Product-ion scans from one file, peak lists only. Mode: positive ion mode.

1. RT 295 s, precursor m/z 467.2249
MODERATE at m/z 92.027.
INTENSE at m/z 467.223.

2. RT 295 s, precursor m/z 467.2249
INTENSE at m/z 467.223.

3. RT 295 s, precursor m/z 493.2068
MODERATE at m/z 294.149, 295.153, 386.181.
INTENSE at m/z 346.165, 391.136, 493.207.

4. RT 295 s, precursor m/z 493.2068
MODERATE at m/z 92.027.
INTENSE at m/z 147.044.

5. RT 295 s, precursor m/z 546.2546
MODERATE at m/z 386.181, 494.210.
INTENSE at m/z 346.165, 391.136, 493.207, 546.255.

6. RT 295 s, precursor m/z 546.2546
INTENSE at m/z 92.030, 109.029, 275.164.

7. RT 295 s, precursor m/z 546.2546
INTENSE at m/z 92.026, 275.163.

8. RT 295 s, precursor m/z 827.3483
MODERATE at m/z 392.106, 445.165, 446.167, 447.165, 457.161, 496.169, 497.170.
INTENSE at m/z 391.102, 827.348.

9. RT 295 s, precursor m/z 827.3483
INTENSE at m/z 92.028.

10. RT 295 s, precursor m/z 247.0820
INTENSE at m/z 247.082.

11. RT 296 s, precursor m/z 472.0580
FAINT at m/z 436.073.
MODERATE at m/z 434.053, 441.038, 442.037.
INTENSE at m/z 433.051, 435.071, 472.058.

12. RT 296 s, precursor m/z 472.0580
MODERATE at m/z 85.029.
INTENSE at m/z 79.022, 361.022, 433.051.

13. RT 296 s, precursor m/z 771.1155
INTENSE at m/z 323.015, 771.111.

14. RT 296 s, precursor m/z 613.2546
INTENSE at m/z 613.254.

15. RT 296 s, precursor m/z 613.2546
FAINT at m/z 461.205.
MODERATE at m/z 108.081, 110.096.
INTENSE at m/z 297.159, 613.254.

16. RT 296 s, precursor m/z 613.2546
MODERATE at m/z 92.028.
INTENSE at m/z 297.160, 613.254.

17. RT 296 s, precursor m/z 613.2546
INTENSE at m/z 297.159, 613.253.

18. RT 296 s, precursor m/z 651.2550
MODERATE at m/z 355.165, 583.244.
INTENSE at m/z 651.255.

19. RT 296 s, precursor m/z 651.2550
INTENSE at m/z 105.033, 651.251.

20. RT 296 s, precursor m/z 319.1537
MODERATE at m/z 315.158, 316.154.
INTENSE at m/z 319.154.

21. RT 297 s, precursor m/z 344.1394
MODERATE at m/z 329.116.
INTENSE at m/z 344.139.

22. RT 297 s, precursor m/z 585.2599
MODERATE at m/z 345.140.
INTENSE at m/z 344.139, 373.142, 585.260.

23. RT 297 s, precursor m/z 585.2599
INTENSE at m/z 269.163, 585.258.

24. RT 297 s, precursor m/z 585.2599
INTENSE at m/z 92.027, 269.165, 585.259.

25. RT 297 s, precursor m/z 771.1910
INTENSE at m/z 771.190.

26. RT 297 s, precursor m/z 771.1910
INTENSE at m/z 153.054.

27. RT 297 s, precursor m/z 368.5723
MODERATE at m/z 349.058.
INTENSE at m/z 348.059, 350.078, 368.572.

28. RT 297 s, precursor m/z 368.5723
MODERATE at m/z 92.027.
INTENSE at m/z 79.022.

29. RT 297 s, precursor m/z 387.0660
FAINT at m/z 349.058.
MODERATE at m/z 350.078, 369.074.
INTENSE at m/z 348.059, 387.066.

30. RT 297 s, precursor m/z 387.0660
MODERATE at m/z 92.026, 136.974, 248.901, 266.911, 308.904, 308.975, 348.060.
INTENSE at m/z 79.022.

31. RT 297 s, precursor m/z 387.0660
MODERATE at m/z 308.904.
INTENSE at m/z 79.022, 92.030, 248.901, 266.911.

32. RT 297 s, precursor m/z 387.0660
MODERATE at m/z 92.027, 154.985, 248.899, 266.911.
INTENSE at m/z 79.022.

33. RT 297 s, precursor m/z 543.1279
INTENSE at m/z 543.127.

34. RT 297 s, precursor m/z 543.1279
MODERATE at m/z 92.024, 482.097.
INTENSE at m/z 92.030, 543.130.

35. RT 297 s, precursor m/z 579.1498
INTENSE at m/z 579.150.

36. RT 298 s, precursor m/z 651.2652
MODERATE at m/z 268.105.
INTENSE at m/z 267.101, 651.266.

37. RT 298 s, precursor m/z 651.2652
INTENSE at m/z 251.103, 651.263.

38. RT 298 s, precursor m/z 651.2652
INTENSE at m/z 651.265.

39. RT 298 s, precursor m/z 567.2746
INTENSE at m/z 567.275.

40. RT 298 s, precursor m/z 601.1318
INTENSE at m/z 92.028, 601.128.

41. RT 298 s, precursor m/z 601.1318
INTENSE at m/z 601.128.

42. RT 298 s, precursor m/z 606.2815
INTENSE at m/z 606.281.

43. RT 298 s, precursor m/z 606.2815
INTENSE at m/z 249.029, 567.275, 567.777.

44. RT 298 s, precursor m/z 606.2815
MODERATE at m/z 279.040.
INTENSE at m/z 92.027, 567.273.

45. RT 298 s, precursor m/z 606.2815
INTENSE at m/z 92.031, 567.272.

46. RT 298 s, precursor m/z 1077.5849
FAINT at m/z 710.075, 712.085, 768.492.
MODERATE at m/z 602.133, 607.283, 709.389, 710.392, 711.083, 766.482, 767.489.
INTENSE at m/z 601.132, 606.281, 765.478, 1077.585.

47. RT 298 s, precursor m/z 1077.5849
INTENSE at m/z 85.029.

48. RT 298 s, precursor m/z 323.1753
FAINT at m/z 323.136, 323.215.
INTENSE at m/z 323.176.

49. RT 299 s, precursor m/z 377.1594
FAINT at m/z 363.143.
MODERATE at m/z 368.142, 377.160.
INTENSE at m/z 367.139.

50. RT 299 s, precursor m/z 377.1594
MODERATE at m/z 92.029.
INTENSE at m/z 211.096, 377.157.

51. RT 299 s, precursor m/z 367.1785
FAINT at m/z 331.238.
MODERATE at m/z 330.236, 367.178.
INTENSE at m/z 329.232.
